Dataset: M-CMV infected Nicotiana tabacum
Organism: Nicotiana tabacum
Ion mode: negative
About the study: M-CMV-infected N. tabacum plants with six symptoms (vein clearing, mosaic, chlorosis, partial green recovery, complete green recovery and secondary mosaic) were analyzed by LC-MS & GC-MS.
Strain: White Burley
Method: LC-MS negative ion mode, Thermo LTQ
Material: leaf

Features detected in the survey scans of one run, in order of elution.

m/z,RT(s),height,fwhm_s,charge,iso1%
598.9,259,6.3e2,2,-,-
771.8,259,6.3e2,6,-,-
343.4,259,7.4e2,6,-,-
388.2,259,7.1e2,5,-,-
338.4,259,6.4e2,10,-,-
602.2,259,6.3e2,4,-,-
715.1,260,2.2e3,2,-,-
250.2,260,2.0e3,2,-,-
439.0,260,7.3e2,3,-,-
326.2,260,7.2e2,5,-,-
676.7,260,7.1e2,9,-,-
320.5,260,7.0e2,2,-,-
324.2,260,6.2e2,8,-,-
373.0,260,2.7e3,8,-,-
470.4,260,2.0e3,2,-,-
568.8,260,1.5e3,3,-,-
348.4,260,7.6e2,11,-,-
669.5,260,7.4e2,3,-,-
298.3,260,6.6e2,8,-,-
559.5,260,6.6e2,9,-,-
471.1,261,5.5e3,2,1,36
373.5,261,2.2e3,4,-,-
383.0,261,1.8e3,3,-,-
372.6,261,1.5e3,6,-,-
230.0,261,1.1e3,35,-,-
382.5,261,7.6e2,3,-,-
731.2,261,7.5e2,13,-,-
561.3,261,7.0e2,2,-,-
257.1,261,2.8e3,2,-,-
264.4,261,1.5e3,12,-,-
280.6,261,1.3e3,8,-,-
259.0,261,1.2e3,4,-,-
577.4,261,8.1e2,5,-,-
517.4,261,8.0e2,9,-,-
668.5,261,7.9e2,6,-,-
358.9,261,7.8e2,6,-,-
236.3,262,1.4e3,4,-,-
418.3,262,7.1e2,10,-,-
111.1,262,2.8e3,16,-,-
435.5,262,9.8e2,3,-,-
585.1,262,8.8e2,12,-,-
440.7,262,8.7e2,10,-,-
662.5,262,7.4e2,6,-,-
465.0,262,6.2e2,4,-,-
272.4,263,1.4e3,1,-,-
349.0,263,1.2e3,2,-,-
356.3,263,9.5e2,4,-,-
414.7,263,8.7e2,3,-,-
533.2,263,6.8e2,4,-,-
585.9,263,6.4e2,2,-,-
539.0,263,1.0e3,5,-,-
369.1,263,9.1e2,3,-,-
714.5,263,8.9e2,4,-,-
433.9,263,6.9e2,7,-,-
580.0,264,8.1e2,4,-,-
428.7,264,8.0e2,6,-,-
626.9,264,8.0e2,3,-,-
685.4,264,7.5e2,3,-,-
786.7,264,7.4e2,10,-,-
333.3,264,7.2e2,4,-,-
472.7,264,7.1e2,10,-,-
539.3,264,6.8e2,6,-,-
413.0,264,5.8e3,2,1,30
365.2,264,3.6e3,2,1,36
434.8,264,3.3e3,2,-,-
681.4,264,2.9e3,3,1,45
195.0,264,2.8e3,2,-,-
392.0,264,2.1e3,2,1,39
703.4,264,1.9e3,3,-,-
236.8,264,1.5e3,4,-,-
435.3,264,1.0e3,5,-,-
448.9,264,8.7e2,3,-,-
556.7,264,8.6e2,2,-,-
516.2,264,8.5e2,2,-,-
853.3,264,8.0e2,6,-,-
788.1,264,6.5e2,3,-,-
669.6,265,3.3e3,2,1,32
409.2,265,2.0e3,3,-,-
367.1,265,1.6e3,2,-,-
456.9,265,1.3e3,4,-,-
540.8,265,1.2e3,2,-,-
875.1,265,7.3e2,4,-,-
863.4,265,6.3e2,3,-,-
698.4,265,6.2e2,6,-,-
671.6,265,3.2e3,2,1,38
825.4,265,1.1e3,4,-,-
646.7,265,9.5e2,4,-,-
522.6,265,7.7e2,8,-,-
873.4,265,6.5e2,4,-,-
887.1,265,6.4e2,4,-,-
178.3,266,2.8e3,3,-,-
206.3,266,1.7e3,3,-,-
314.7,266,8.2e2,3,-,-
644.4,266,7.9e2,2,-,-
293.0,266,7.5e2,5,-,-
645.6,266,7.2e2,4,-,-
847.3,266,7.1e2,3,-,-
334.2,266,7.0e2,4,-,-
372.3,266,1.3e3,4,-,-
282.3,266,8.0e2,13,-,-
872.8,266,7.0e2,7,-,-
667.4,266,6.7e2,11,-,-
568.1,266,6.5e2,3,-,-
458.5,266,6.5e2,5,-,-
715.2,267,4.1e3,2,1,34
568.8,267,3.0e3,3,1,21
264.9,267,1.7e3,5,-,-
266.8,267,1.5e3,4,-,-
713.2,267,1.1e3,4,1,72
436.9,267,9.2e2,4,-,-
278.4,267,9.0e2,4,-,-
378.7,267,7.5e2,3,-,-
737.5,267,7.4e2,4,-,-
554.9,267,7.0e2,6,-,-
459.2,267,7.0e2,4,-,-
531.3,267,3.5e3,3,-,-
570.3,267,1.3e3,3,-,-
619.1,267,1.2e3,4,-,-
465.3,267,1.1e3,3,-,-
591.2,267,8.6e2,3,-,-
648.3,267,8.4e2,6,-,-
824.0,267,6.4e2,3,-,-
518.5,268,1.7e3,3,-,-
394.6,268,1.0e3,12,-,-
304.6,268,9.0e2,4,-,-
607.2,268,8.0e2,8,-,-
681.7,268,7.9e2,9,-,-
525.0,268,7.8e2,4,-,-
440.9,268,7.7e2,2,-,-
368.3,268,7.5e2,6,-,-
557.2,268,7.2e2,5,-,-
362.3,268,9.8e2,3,-,-
301.1,268,9.8e2,4,-,-
725.5,268,8.4e2,7,1,73
377.2,268,8.1e2,3,-,-
312.3,268,6.6e2,4,-,-
391.1,269,9.4e2,8,-,-
384.8,269,9.4e2,5,-,-
483.3,269,7.3e2,18,-,-
555.7,269,6.9e2,3,-,-
449.2,269,6.8e2,12,-,-
236.6,269,1.3e3,3,-,-
390.5,269,8.2e2,4,-,-
307.1,270,4.4e3,2,-,-
305.0,270,1.4e3,4,-,-
287.2,270,1.1e3,3,-,-
571.0,270,9.2e2,3,-,-
418.9,270,8.7e2,5,-,-
512.6,270,7.9e2,4,-,-
598.9,270,7.5e2,5,-,-
337.2,270,7.3e2,6,-,-
477.3,270,6.4e2,5,-,-
280.7,270,1.7e3,5,-,-
322.7,270,8.8e2,8,-,-
497.4,270,8.4e2,4,-,-
432.7,270,7.6e2,3,-,-
356.2,270,7.2e2,3,-,-
478.6,270,6.7e2,6,-,-
457.3,270,1.7e3,3,-,-
372.0,270,1.0e3,7,-,-
421.2,270,9.5e2,3,-,-
310.3,270,9.3e2,2,-,-
540.2,270,8.5e2,3,-,-
517.7,270,7.6e2,3,-,-
456.4,271,3.9e3,2,1,34
851.5,271,1.6e3,2,1,53
537.3,271,1.1e3,2,1,57
469.0,271,7.0e2,13,-,-
431.0,271,6.4e2,8,-,-
375.8,271,6.2e2,15,-,-
309.2,271,2.2e3,5,-,-
409.4,271,1.9e3,1,-,-
621.3,271,1.6e3,3,1,43
417.1,271,1.0e3,8,-,-
290.6,271,7.4e2,6,-,-
502.5,271,7.4e2,4,-,-
566.4,271,6.9e2,3,1,57
376.9,271,6.5e2,13,-,-
248.1,271,6.4e2,4,-,-
367.6,271,6.2e2,4,-,-
346.5,271,6.2e2,10,-,-
372.8,272,1.8e3,18,-,-
258.9,272,1.1e3,5,-,-
646.7,272,7.9e2,4,-,-
695.6,272,7.4e2,4,-,-
489.0,272,7.1e2,8,-,-
473.0,272,3.8e3,1,1,34
237.0,272,1.2e3,12,-,-
285.2,272,1.1e3,8,-,-
440.0,272,1.0e3,5,-,-
321.2,272,7.7e2,12,-,-
356.7,273,2.0e3,8,-,-
343.0,273,1.2e3,9,-,-
286.7,273,1.1e3,6,-,-
519.5,273,1.1e3,4,-,-
438.9,273,7.6e2,9,-,-
480.7,273,7.6e2,11,-,-
565.2,273,6.8e2,5,-,-
274.0,273,6.6e2,8,-,-
390.2,273,6.4e2,5,-,-
470.6,273,6.4e2,9,-,-
307.2,273,2.1e3,2,-,-
484.6,273,9.4e2,18,-,-
366.8,273,8.6e2,6,-,-
738.6,273,8.2e2,3,-,-
361.1,273,8.1e2,7,-,-
504.4,273,7.5e2,5,-,-
543.5,273,7.1e2,9,-,-
407.1,273,7.0e2,6,-,-
486.2,273,6.7e2,3,-,-
760.1,273,6.7e2,9,-,-
558.5,273,6.2e2,11,-,-
325.3,274,5.8e3,2,1,31
323.2,274,1.9e3,1,-,-
330.3,274,1.6e3,4,-,-
771.4,274,8.0e2,3,-,-
500.4,274,6.7e2,6,-,-
427.0,274,6.2e2,10,-,-
523.0,274,4.6e3,1,1,29
349.3,274,3.2e3,2,-,-
350.5,274,1.5e3,5,-,-
364.2,274,7.6e2,8,-,-
263.0,274,7.6e2,4,-,-
546.2,274,7.5e2,4,-,-
258.7,275,1.2e3,21,-,-
82.1,275,9.3e2,5,-,-
236.2,275,9.1e2,12,-,-
451.3,275,8.0e2,7,-,-
518.9,275,7.3e2,6,-,-
368.1,275,7.3e2,6,-,-
398.1,275,6.6e2,3,-,-
422.6,275,6.2e2,5,-,-
266.9,275,1.6e3,24,-,-
317.7,275,1.2e3,2,-,-
315.0,275,1.2e3,9,-,-
351.2,275,9.5e2,4,-,-
385.1,275,8.2e2,4,-,-
657.5,275,6.8e2,6,-,-
428.1,275,6.6e2,6,-,-
631.6,275,6.3e2,7,-,-
410.8,275,6.3e2,6,-,-
106.3,276,3.4e3,4,-,-
521.0,276,1.1e3,3,-,-
400.4,276,8.7e2,5,-,-
755.0,276,8.4e2,3,-,-
402.6,276,7.7e2,7,-,-
261.1,276,7.5e2,33,-,-
559.5,276,6.8e2,4,-,-
363.2,276,6.5e2,4,-,-
307.3,276,2.0e3,2,-,-
539.5,276,1.4e3,5,1,47
314.5,276,1.2e3,10,-,-
315.6,276,8.2e2,5,-,-
607.1,276,7.4e2,7,-,-
619.5,276,7.3e2,6,-,-
424.8,276,7.1e2,5,-,-
635.8,276,6.6e2,6,-,-
383.3,276,6.5e2,3,-,-
176.1,277,8.3e2,35,-,-
405.0,277,8.3e2,13,-,-
555.2,277,7.9e2,2,-,-
378.4,277,7.0e2,9,-,-
552.4,277,6.9e2,5,-,-
641.5,277,6.7e2,3,-,-
582.5,277,6.3e2,6,-,-
357.0,277,1.5e3,3,-,-
408.9,277,9.7e2,3,1,44
348.6,277,9.6e2,9,-,-
462.5,277,9.4e2,7,-,-
389.0,277,8.9e2,10,-,-
431.5,277,7.9e2,2,-,-
415.0,277,7.5e2,8,-,-
585.3,277,7.2e2,5,-,-
421.4,277,6.7e2,5,-,-
560.5,277,6.6e2,6,-,-
353.0,277,6.5e2,6,-,-
592.3,277,6.5e2,8,-,-
436.6,277,6.4e2,13,-,-
498.5,277,6.2e2,6,-,-
579.3,278,5.7e3,2,1,31
433.2,278,2.7e3,2,-,-
583.0,278,1.7e3,2,1,59
501.4,278,1.1e3,13,-,-
289.1,278,7.5e2,15,-,-
493.6,278,6.8e2,6,-,-
246.1,278,6.5e2,24,-,-
362.4,278,6.3e2,12,-,-
197.1,278,2.7e3,2,-,-
588.2,278,7.2e2,4,-,-
525.6,278,6.9e2,4,-,-
567.0,278,6.8e2,5,-,-
727.4,278,6.5e2,3,-,-
683.4,279,1.3e3,6,1,70
355.2,279,1.1e3,9,-,-
648.7,279,8.4e2,5,-,-
665.1,279,7.1e2,4,-,-
344.5,279,7.0e2,5,-,-
695.1,279,7.0e2,6,-,-
506.8,279,6.9e2,5,-,-
336.9,279,6.9e2,5,-,-
633.5,279,6.5e2,7,-,-
623.1,279,6.3e2,7,-,-
334.7,279,2.5e3,18,-,-
272.8,279,2.1e3,28,-,-
323.2,279,2.0e3,2,1,34
206.4,279,1.4e3,5,-,-
386.3,279,1.3e3,5,-,-
247.1,279,1.2e3,11,-,-
637.2,279,7.7e2,3,-,-
406.1,279,6.7e2,6,-,-
228.3,280,3.9e3,2,-,-
568.7,280,1.3e3,5,-,-
236.5,280,1.3e3,9,-,-
705.1,280,9.9e2,4,1,52
531.4,280,9.8e2,15,-,-
500.7,280,9.2e2,5,-,-
317.3,280,8.7e2,6,-,-
371.1,280,8.6e2,13,-,-
714.6,280,6.8e2,6,-,-
418.8,280,8.6e2,2,-,-
407.1,280,7.8e2,3,-,-
450.8,280,7.2e2,4,-,-
537.1,280,6.4e2,4,-,-
174.2,281,5.0e3,2,-,-
357.2,281,1.6e3,4,-,-
82.4,281,1.6e3,3,-,-
392.9,281,1.3e3,1,-,-
563.3,281,1.1e3,11,1,47
670.3,281,7.5e2,6,-,-
412.9,281,7.3e2,15,-,-
728.9,281,7.1e2,10,-,-
847.1,281,6.2e2,4,-,-
555.4,281,2.2e3,2,1,39
462.9,281,1.2e3,4,-,-
394.7,281,1.0e3,4,-,-
519.4,281,9.9e2,12,-,-
272.2,281,9.5e2,8,-,-
367.4,281,9.0e2,4,-,-
626.6,281,7.7e2,18,-,-
642.7,281,6.3e2,9,-,-
699.1,282,3.8e3,2,1,42
250.3,282,3.6e3,4,-,-
307.2,282,1.6e3,4,-,-
217.1,282,1.3e3,2,-,-
298.4,282,9.2e2,3,-,-
300.4,282,7.7e2,4,-,-
597.5,282,7.3e2,7,-,-
278.6,282,7.3e2,5,-,-
804.5,282,6.3e2,4,-,-
453.3,282,2.5e3,1,1,42
239.0,282,2.0e3,11,-,-
440.5,282,1.4e3,17,-,-
459.3,282,9.7e2,3,-,-
368.4,282,7.4e2,5,-,-
350.6,283,1.9e3,6,-,-
209.1,283,1.9e3,6,-,-
337.2,283,1.4e3,3,-,-
565.6,283,1.1e3,3,1,54
415.2,283,8.3e2,6,-,-
369.0,283,7.9e2,9,-,-
338.3,283,7.2e2,6,-,-
517.3,283,7.0e2,11,-,-
650.1,283,6.4e2,4,-,-
384.7,283,6.3e2,3,-,-
589.3,283,6.3e2,5,-,-
499.4,283,1.2e3,6,-,-
500.4,283,1.0e3,3,-,-
833.2,283,8.3e2,6,-,-
595.4,283,6.2e2,15,-,-
281.2,284,2.2e3,18,-,-
599.3,284,8.6e2,2,-,-
591.3,284,6.9e2,11,-,-
627.1,284,6.8e2,4,-,-
603.4,284,6.3e2,12,-,-
645.4,284,1.6e3,4,-,-
212.1,284,1.3e3,11,-,-
523.3,284,1.2e3,5,-,-
417.5,284,9.6e2,2,-,-
738.1,284,9.3e2,5,-,-
736.7,284,8.4e2,3,-,-
366.9,284,8.3e2,5,-,-
349.1,284,8.1e2,3,-,-
629.6,284,7.5e2,5,-,-
744.9,284,6.4e2,6,-,-
187.1,285,5.3e3,3,-,-
499.0,285,1.5e3,6,-,-
403.0,285,6.9e2,4,-,-
435.4,285,6.7e2,6,-,-
546.4,285,6.4e2,5,-,-
662.0,285,1.3e3,2,-,-
481.2,285,8.4e2,3,-,-
592.7,285,7.6e2,4,-,-
644.7,285,6.7e2,3,-,-
270.3,285,2.2e3,3,-,-
399.0,285,1.8e3,3,-,-
630.6,285,1.2e3,5,1,61
261.4,285,1.2e3,3,-,-
221.0,285,1.1e3,10,-,-
505.1,285,1.0e3,3,-,-
262.4,285,1.0e3,3,-,-
